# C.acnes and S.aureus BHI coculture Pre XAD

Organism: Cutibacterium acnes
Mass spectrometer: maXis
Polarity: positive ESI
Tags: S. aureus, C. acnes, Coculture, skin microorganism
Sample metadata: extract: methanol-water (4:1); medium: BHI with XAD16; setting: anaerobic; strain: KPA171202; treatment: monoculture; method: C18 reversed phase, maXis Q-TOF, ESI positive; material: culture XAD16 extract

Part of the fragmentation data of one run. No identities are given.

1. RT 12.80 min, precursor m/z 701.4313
701.4275: 100; 699.5811: 8; 646.3663: 5; 645.3633: 20; 371.0998: 5; 343.2178: 5; 342.9990: 6; 324.1542: 5; 241.0875: 6; 169.0511: 6; 104.0175: 7

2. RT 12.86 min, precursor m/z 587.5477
587.5448: 100; 585.5730: 4; 585.4601: 4; 443.2259: 4; 321.2674: 5; 281.1966: 4; 241.0186: 4; 197.0764: 8; 176.0636: 5

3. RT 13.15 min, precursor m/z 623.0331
623.0319: 99; 558.0183: 31; 541.0094: 14; 540.0065: 100; 478.9835: 7; 477.9895: 44; 475.9918: 20; 455.9858: 20; 415.9727: 15; 413.9770: 15; 393.9710: 21; 351.9584: 8; 331.9554: 13; 289.9422: 7

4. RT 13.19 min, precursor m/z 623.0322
623.0323: 97; 558.0168: 34; 541.0084: 10; 540.0059: 100; 477.9897: 37; 475.9938: 18; 457.9839: 7; 455.9877: 19; 415.9700: 17; 413.9773: 14; 393.9702: 20; 351.9604: 7; 331.9544: 10; 289.9433: 8

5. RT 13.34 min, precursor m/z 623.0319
623.0313: 100; 558.0167: 35; 541.0081: 11; 540.0061: 100; 477.9879: 38; 475.9931: 20; 457.9815: 6; 455.9866: 19; 415.9731: 13; 413.9780: 13; 393.9701: 21; 351.9591: 8; 331.9539: 11; 289.9435: 6

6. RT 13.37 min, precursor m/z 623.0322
623.0326: 97; 558.0156: 34; 541.0071: 11; 540.0062: 100; 477.9890: 37; 475.9935: 22; 455.9876: 18; 415.9724: 14; 413.9777: 14; 393.9711: 21; 353.9557: 5; 351.9596: 9; 331.9532: 12; 289.9437: 7

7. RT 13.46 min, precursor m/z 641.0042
622.0330: 71; 602.0242: 100; 599.1536: 27; 590.5843: 29; 570.1501: 30; 565.2294: 26; 560.1527: 28; 539.9924: 28; 456.2319: 27; 243.1189: 30; 230.1105: 30; 217.0594: 28; 186.1239: 27; 183.1438: 33

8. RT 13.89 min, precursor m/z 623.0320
623.0317: 99; 558.0161: 35; 541.0093: 12; 540.0059: 100; 477.9895: 38; 475.9941: 21; 457.9828: 7; 455.9871: 19; 415.9708: 13; 413.9779: 15; 393.9697: 21; 351.9597: 8; 331.9543: 11; 289.9431: 6

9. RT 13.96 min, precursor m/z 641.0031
603.0303: 36; 602.0265: 100; 507.0492: 25; 465.8212: 26; 391.9486: 23; 276.0934: 25; 268.1366: 25; 211.1490: 37; 185.0178: 30; 136.0595: 28; 112.0495: 31
